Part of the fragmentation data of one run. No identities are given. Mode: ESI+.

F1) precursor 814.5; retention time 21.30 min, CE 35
755.3 ... 100%
575.3 ... 6%
635.4 ... 4%
593.4 ... 4%

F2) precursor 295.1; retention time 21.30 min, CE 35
258.8 ... 100%
240.7 ... 48%
115.0 ... 37%
163.0 ... 23%
145.0 ... 13%
127.0 ... 10%
276.9 ... 9%
96.9 ... 8%
223.0 ... 8%
216.8 ... 6%
132.9 ... 5%
239.7 ... 5%

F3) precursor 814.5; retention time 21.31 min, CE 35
754.3 ... 100%
574.4 ... 7%
634.4 ... 5%
592.4 ... 5%
652.4 ... 3%

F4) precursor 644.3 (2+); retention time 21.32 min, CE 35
814.4 ... 100%
592.4 ... 13%
294.9 ... 11%
626.4 ... 7%
813.8 ... 7%
482.1 ... 5%
456.7 ... 5%
324.9 ... 4%

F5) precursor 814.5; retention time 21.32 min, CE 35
755.3 ... 100%
754.7 ... 17%
575.3 ... 7%
635.4 ... 5%
593.4 ... 3%

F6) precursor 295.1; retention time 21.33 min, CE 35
258.9 ... 100%
240.7 ... 63%
114.9 ... 42%
162.9 ... 28%
258.3 ... 20%
144.9 ... 17%
126.9 ... 13%
222.9 ... 11%
96.9 ... 10%
276.9 ... 10%
132.9 ... 8%
217.0 ... 5%
239.5 ... 5%

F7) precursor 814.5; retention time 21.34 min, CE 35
754.3 ... 100%
574.4 ... 7%
634.3 ... 6%
592.4 ... 5%
652.5 ... 3%

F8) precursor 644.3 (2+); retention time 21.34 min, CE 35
814.4 ... 100%
626.3 ... 12%
592.1 ... 8%
295.0 ... 6%
456.6 ... 5%
324.7 ... 3%

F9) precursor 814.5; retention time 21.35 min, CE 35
755.4 ... 100%
754.7 ... 18%
575.4 ... 6%
635.3 ... 5%
593.4 ... 4%

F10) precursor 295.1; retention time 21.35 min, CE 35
258.8 ... 100%
240.7 ... 50%
115.0 ... 38%
162.9 ... 24%
145.0 ... 13%
126.9 ... 11%
222.9 ... 9%
276.9 ... 9%
96.8 ... 8%
133.0 ... 6%
239.6 ... 5%
216.9 ... 4%

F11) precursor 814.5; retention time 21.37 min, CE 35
754.3 ... 100%
574.4 ... 7%
634.3 ... 5%
592.3 ... 5%

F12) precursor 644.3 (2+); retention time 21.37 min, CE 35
814.4 ... 100%
626.2 ... 28%
294.9 ... 23%
625.3 ... 13%
592.2 ... 11%
478.4 ... 11%
304.0 ... 8%
456.9 ... 7%
589.4 ... 7%
508.6 ... 6%
627.5 ... 6%
481.9 ... 6%
195.0 ... 5%
486.7 ... 4%
570.2 ... 4%
587.6 ... 4%
414.3 ... 4%
582.3 ... 4%

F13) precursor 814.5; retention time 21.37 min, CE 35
755.4 ... 100%
754.8 ... 19%
575.4 ... 6%
635.3 ... 5%
593.5 ... 4%

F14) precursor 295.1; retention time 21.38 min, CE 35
258.8 ... 100%
240.8 ... 51%
114.9 ... 35%
162.9 ... 22%
144.9 ... 14%
127.0 ... 10%
222.9 ... 8%
276.9 ... 8%
96.9 ... 8%
132.9 ... 5%
216.9 ... 3%

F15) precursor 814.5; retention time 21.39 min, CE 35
754.3 ... 100%
574.3 ... 7%
634.4 ... 5%
592.5 ... 4%
652.4 ... 3%

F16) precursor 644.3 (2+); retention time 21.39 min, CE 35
814.3 ... 100%
626.2 ... 56%
592.3 ... 20%
625.1 ... 19%
482.1 ... 15%
612.2 ... 14%
295.0 ... 14%
304.2 ... 11%
813.6 ... 11%
324.9 ... 11%
456.8 ... 11%
553.5 ... 11%
478.2 ... 10%
547.3 ... 8%
890.8 ... 7%
556.2 ... 7%
627.4 ... 7%
479.2 ... 6%

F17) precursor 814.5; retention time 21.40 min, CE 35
755.4 ... 100%
754.7 ... 11%
575.4 ... 7%
593.5 ... 4%
635.4 ... 4%

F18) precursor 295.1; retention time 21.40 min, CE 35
258.8 ... 100%
240.8 ... 45%
114.9 ... 37%
162.9 ... 22%
145.0 ... 14%
126.9 ... 10%
276.9 ... 8%
222.9 ... 8%
239.9 ... 7%
96.9 ... 7%
133.0 ... 6%
216.9 ... 4%

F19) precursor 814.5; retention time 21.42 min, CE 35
754.3 ... 100%
574.4 ... 8%
634.2 ... 6%
592.3 ... 5%
652.4 ... 3%

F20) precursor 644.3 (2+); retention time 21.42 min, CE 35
814.4 ... 100%
592.3 ... 18%
626.1 ... 17%
295.0 ... 9%
325.1 ... 9%
430.3 ... 9%
627.3 ... 5%
463.9 ... 5%
303.9 ... 5%
456.8 ... 5%
554.0 ... 4%

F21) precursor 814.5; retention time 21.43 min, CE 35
755.5 ... 100%
754.7 ... 17%
575.4 ... 5%
635.3 ... 4%
593.4 ... 4%
653.5 ... 3%

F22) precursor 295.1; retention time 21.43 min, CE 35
258.8 ... 100%
240.7 ... 49%
114.9 ... 32%
163.0 ... 22%
145.0 ... 13%
127.0 ... 10%
276.9 ... 9%
223.0 ... 8%
96.9 ... 7%
132.9 ... 5%
239.2 ... 3%
216.9 ... 3%

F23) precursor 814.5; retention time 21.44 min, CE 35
754.4 ... 100%
574.3 ... 6%
634.3 ... 5%
592.5 ... 4%
652.3 ... 3%

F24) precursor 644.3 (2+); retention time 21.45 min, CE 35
814.3 ... 100%
626.3 ... 51%
295.0 ... 26%
592.3 ... 21%
304.1 ... 9%
625.3 ... 9%
627.3 ... 8%
631.6 ... 8%
457.2 ... 7%
324.7 ... 6%
430.6 ... 6%
289.0 ... 5%
482.2 ... 5%
515.1 ... 4%
601.5 ... 4%
463.1 ... 3%

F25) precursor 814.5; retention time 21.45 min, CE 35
755.4 ... 100%
754.7 ... 13%
575.4 ... 6%
635.5 ... 4%
593.5 ... 3%

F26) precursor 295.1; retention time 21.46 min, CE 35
258.8 ... 100%
240.7 ... 49%
114.8 ... 34%
162.9 ... 25%
144.9 ... 12%
277.0 ... 12%
126.9 ... 10%
96.9 ... 8%
222.9 ... 7%
132.9 ... 6%
216.8 ... 4%

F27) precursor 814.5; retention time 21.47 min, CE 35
754.3 ... 100%
574.4 ... 7%
634.3 ... 5%
592.4 ... 5%

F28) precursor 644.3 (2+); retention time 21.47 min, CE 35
814.4 ... 100%
626.2 ... 34%
294.7 ... 10%
324.9 ... 8%
430.9 ... 8%
592.5 ... 8%
482.1 ... 7%
523.0 ... 6%
627.2 ... 5%
456.8 ... 4%
609.1 ... 4%
463.6 ... 4%
818.5 ... 4%
618.7 ... 3%
590.0 ... 3%
233.1 ... 3%
622.1 ... 3%

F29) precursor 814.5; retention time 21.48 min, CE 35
755.3 ... 100%
575.4 ... 5%
635.4 ... 4%
593.4 ... 3%
653.4 ... 3%

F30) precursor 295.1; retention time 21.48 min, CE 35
258.7 ... 100%
240.7 ... 48%
114.9 ... 34%
162.9 ... 23%
145.0 ... 14%
277.0 ... 13%
126.9 ... 10%
96.9 ... 7%
222.9 ... 7%
132.9 ... 6%
239.4 ... 3%
217.1 ... 3%

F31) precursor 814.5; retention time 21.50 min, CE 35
754.4 ... 100%
574.4 ... 8%
634.3 ... 5%
592.4 ... 5%
652.5 ... 3%

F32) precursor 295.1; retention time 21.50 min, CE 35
258.8 ... 100%
240.8 ... 52%
114.8 ... 38%
162.9 ... 26%
276.9 ... 14%
144.8 ... 14%
258.2 ... 12%
126.9 ... 11%
96.8 ... 9%
222.9 ... 8%
132.9 ... 6%
239.4 ... 5%
216.9 ... 4%

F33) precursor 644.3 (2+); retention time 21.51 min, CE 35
814.3 ... 100%
626.3 ... 27%
592.3 ... 17%
456.5 ... 7%
627.4 ... 7%
325.1 ... 5%
625.4 ... 4%
430.2 ... 4%
294.9 ... 4%
486.2 ... 4%

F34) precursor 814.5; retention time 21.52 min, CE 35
755.4 ... 100%
754.7 ... 15%
575.3 ... 6%
635.4 ... 5%
593.5 ... 3%

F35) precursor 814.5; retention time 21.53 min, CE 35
754.4 ... 100%
574.4 ... 6%
634.2 ... 5%
592.4 ... 5%
652.4 ... 4%

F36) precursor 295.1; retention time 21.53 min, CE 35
258.8 ... 100%
240.9 ... 40%
115.0 ... 36%
162.9 ... 22%
277.0 ... 19%
144.9 ... 13%
239.8 ... 10%
126.9 ... 9%
96.9 ... 7%
132.8 ... 6%
222.8 ... 6%

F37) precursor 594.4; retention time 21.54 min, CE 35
576.3 ... 100%
577.3 ... 7%

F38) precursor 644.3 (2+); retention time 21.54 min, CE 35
814.4 ... 100%
626.2 ... 30%
592.4 ... 18%
295.0 ... 8%
627.3 ... 7%
456.7 ... 5%
813.7 ... 4%
534.5 ... 4%
479.4 ... 4%
325.0 ... 4%
652.3 ... 4%
608.4 ... 3%

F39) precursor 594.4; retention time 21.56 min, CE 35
576.3 ... 100%
577.3 ... 7%

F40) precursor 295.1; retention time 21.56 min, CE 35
258.9 ... 100%
240.8 ... 57%
114.9 ... 39%
162.8 ... 28%
276.9 ... 22%
258.3 ... 19%
144.9 ... 16%
126.9 ... 11%
223.0 ... 10%
96.8 ... 7%
132.8 ... 7%
217.0 ... 6%
239.4 ... 5%
267.0 ... 4%
240.0 ... 3%
198.8 ... 3%

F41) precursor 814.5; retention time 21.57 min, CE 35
754.3 ... 100%
574.4 ... 7%
634.3 ... 6%
592.3 ... 5%

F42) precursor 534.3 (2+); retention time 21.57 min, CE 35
594.3 ... 100%
595.2 ... 37%
295.1 ... 17%
497.0 ... 16%
517.0 ... 15%
432.2 ... 11%
577.5 ... 10%
802.5 ... 9%
456.6 ... 9%
365.2 ... 8%
487.5 ... 8%
405.1 ... 7%
1030.6 ... 6%
275.0 ... 6%
492.1 ... 6%
375.2 ... 6%
516.3 ... 5%
780.1 ... 5%

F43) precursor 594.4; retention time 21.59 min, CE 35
576.4 ... 100%
577.3 ... 5%

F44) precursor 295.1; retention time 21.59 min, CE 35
258.8 ... 100%
240.7 ... 48%
114.9 ... 33%
276.9 ... 26%
162.8 ... 25%
144.8 ... 12%
96.8 ... 10%
126.9 ... 9%
223.0 ... 8%
132.8 ... 5%
239.6 ... 4%
267.1 ... 3%
217.0 ... 3%

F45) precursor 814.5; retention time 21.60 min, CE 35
754.3 ... 100%
574.3 ... 7%
634.4 ... 5%
592.4 ... 4%
652.4 ... 3%

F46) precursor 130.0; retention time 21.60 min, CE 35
129.8 ... 100%
83.8 ... 31%
101.9 ... 1%

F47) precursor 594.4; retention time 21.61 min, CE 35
576.3 ... 100%
577.2 ... 8%

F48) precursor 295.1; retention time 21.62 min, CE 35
258.7 ... 100%
240.7 ... 44%
114.8 ... 32%
162.8 ... 26%
277.0 ... 25%
144.8 ... 12%
126.9 ... 12%
222.8 ... 8%
96.7 ... 8%
267.1 ... 5%
237.1 ... 5%
132.8 ... 4%
239.2 ... 4%
216.8 ... 4%
295.0 ... 4%

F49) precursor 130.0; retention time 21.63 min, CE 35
129.8 ... 100%
83.9 ... 33%
101.8 ... 1%

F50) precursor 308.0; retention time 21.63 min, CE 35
279.9 ... 100%
307.9 ... 87%
243.9 ... 54%
265.8 ... 49%
201.9 ... 19%
290.1 ... 9%
245.0 ... 6%
208.0 ... 4%
174.8 ... 3%

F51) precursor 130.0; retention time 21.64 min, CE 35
129.8 ... 100%
83.8 ... 31%
101.7 ... 1%

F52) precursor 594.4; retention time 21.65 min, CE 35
576.4 ... 100%
577.3 ... 7%

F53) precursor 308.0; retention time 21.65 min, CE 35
307.9 ... 100%
279.9 ... 93%
244.0 ... 56%
265.8 ... 41%
201.9 ... 15%
290.0 ... 10%
245.1 ... 8%
209.1 ... 4%
208.1 ... 4%
291.1 ... 4%
174.8 ... 3%

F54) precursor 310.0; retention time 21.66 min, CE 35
281.9 ... 100%
309.9 ... 92%
267.9 ... 45%
246.0 ... 35%
243.9 ... 17%
291.9 ... 9%
203.9 ... 9%
247.0 ... 6%
114.0 ... 4%
202.0 ... 4%
208.0 ... 3%

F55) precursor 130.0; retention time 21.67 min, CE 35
129.8 ... 100%
83.8 ... 33%

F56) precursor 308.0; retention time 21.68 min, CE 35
279.9 ... 100%
307.9 ... 92%
243.9 ... 52%
265.8 ... 40%
201.9 ... 16%
290.0 ... 8%
245.0 ... 8%
209.1 ... 5%
208.0 ... 4%

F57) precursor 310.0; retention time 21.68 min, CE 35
281.9 ... 100%
309.9 ... 89%
267.9 ... 43%
245.9 ... 34%
243.9 ... 17%
203.9 ... 8%
292.0 ... 8%
247.0 ... 6%
202.0 ... 6%
113.9 ... 4%

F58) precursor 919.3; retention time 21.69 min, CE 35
303.1 ... 100%
900.4 ... 61%
465.0 ... 38%
772.9 ... 38%
611.1 ... 35%
901.3 ... 34%
291.0 ... 12%
882.3 ... 12%
756.8 ... 10%
449.0 ... 9%
454.5 ... 9%
345.1 ... 8%
470.8 ... 5%
652.9 ... 5%
447.1 ... 5%
883.4 ... 5%
455.2 ... 4%
432.4 ... 4%

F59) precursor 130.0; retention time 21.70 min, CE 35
129.9 ... 100%
83.8 ... 34%

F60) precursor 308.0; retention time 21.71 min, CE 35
279.9 ... 100%
307.9 ... 92%
243.9 ... 65%
265.9 ... 45%
201.8 ... 13%
290.1 ... 9%
245.0 ... 8%
209.0 ... 5%
207.9 ... 4%
289.4 ... 3%

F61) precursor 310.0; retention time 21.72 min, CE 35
281.9 ... 100%
309.9 ... 86%
267.9 ... 36%
246.0 ... 28%
244.0 ... 16%
292.0 ... 9%
203.9 ... 7%
209.0 ... 5%
245.2 ... 5%
114.0 ... 4%
208.0 ... 4%
247.1 ... 3%
201.9 ... 3%

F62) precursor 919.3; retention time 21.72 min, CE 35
900.4 ... 100%
302.9 ... 69%
901.5 ... 56%
465.0 ... 23%
611.1 ... 20%
773.1 ... 17%
882.4 ... 17%
454.9 ... 17%
448.8 ... 13%
345.0 ... 9%
309.0 ... 9%
883.5 ... 9%
291.1 ... 6%
414.4 ... 6%
507.1 ... 5%
757.1 ... 4%
652.9 ... 4%
772.5 ... 4%

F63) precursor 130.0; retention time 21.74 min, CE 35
129.8 ... 100%
83.8 ... 34%

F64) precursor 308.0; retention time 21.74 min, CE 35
307.9 ... 100%
279.9 ... 97%
244.0 ... 60%
265.8 ... 49%
201.9 ... 19%
290.0 ... 13%
245.0 ... 10%
208.1 ... 7%
208.9 ... 6%
280.9 ... 3%

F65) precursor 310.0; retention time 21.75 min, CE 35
310.0 ... 100%
282.0 ... 94%
246.0 ... 40%
268.0 ... 37%
243.9 ... 19%
203.8 ... 12%
292.0 ... 7%
201.9 ... 7%
247.0 ... 5%
113.8 ... 4%
209.0 ... 3%
207.9 ... 3%

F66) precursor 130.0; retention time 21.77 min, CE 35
129.9 ... 100%
83.8 ... 31%
101.9 ... 1%

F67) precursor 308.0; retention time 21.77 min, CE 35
279.9 ... 100%
307.9 ... 94%
243.9 ... 53%
265.8 ... 41%
201.8 ... 14%
290.0 ... 13%
245.0 ... 7%
209.0 ... 5%
207.9 ... 5%

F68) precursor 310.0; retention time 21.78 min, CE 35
281.9 ... 100%
310.0 ... 91%
267.8 ... 35%
245.9 ... 33%
244.0 ... 14%
203.9 ... 10%
291.9 ... 8%
201.9 ... 5%
246.9 ... 5%
208.0 ... 5%
113.9 ... 3%

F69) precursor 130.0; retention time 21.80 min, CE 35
129.8 ... 100%
83.8 ... 30%

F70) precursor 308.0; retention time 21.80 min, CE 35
307.9 ... 100%
279.9 ... 100%
244.0 ... 54%
265.8 ... 45%
201.9 ... 16%
290.0 ... 11%
244.9 ... 10%
291.0 ... 5%
208.9 ... 5%
280.9 ... 5%
207.9 ... 4%
179.1 ... 4%
174.9 ... 3%
180.1 ... 3%

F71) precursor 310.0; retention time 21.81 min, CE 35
281.9 ... 100%
309.9 ... 98%
267.9 ... 42%
245.9 ... 32%
243.9 ... 17%
203.9 ... 8%
292.0 ... 7%
201.9 ... 5%
247.1 ... 5%
113.9 ... 4%
245.0 ... 3%

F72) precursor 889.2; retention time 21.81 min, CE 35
303.0 ... 100%
742.9 ... 40%
464.9 ... 32%
424.9 ... 29%
581.1 ... 23%
726.9 ... 16%
260.9 ... 13%
610.9 ... 12%
449.1 ... 9%
871.0 ... 9%
345.0 ... 9%
407.1 ... 6%
388.9 ... 6%
580.5 ... 5%
635.1 ... 5%
725.0 ... 5%
623.0 ... 4%
653.0 ... 4%

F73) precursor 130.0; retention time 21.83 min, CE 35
129.9 ... 100%
83.8 ... 32%

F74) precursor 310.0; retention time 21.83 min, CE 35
281.9 ... 100%
309.9 ... 84%
267.8 ... 33%
246.0 ... 32%
244.0 ... 13%
203.9 ... 11%
292.0 ... 8%
247.1 ... 6%
245.1 ... 4%
201.9 ... 4%
114.0 ... 4%
208.1 ... 3%

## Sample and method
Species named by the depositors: Solanum lycopersicum
Mass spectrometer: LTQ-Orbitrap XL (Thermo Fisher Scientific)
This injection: dev stage: stage 4 fruit; isolate: KTP001; organism: Solanum lycopersicum; tissue: fruit
Dataset: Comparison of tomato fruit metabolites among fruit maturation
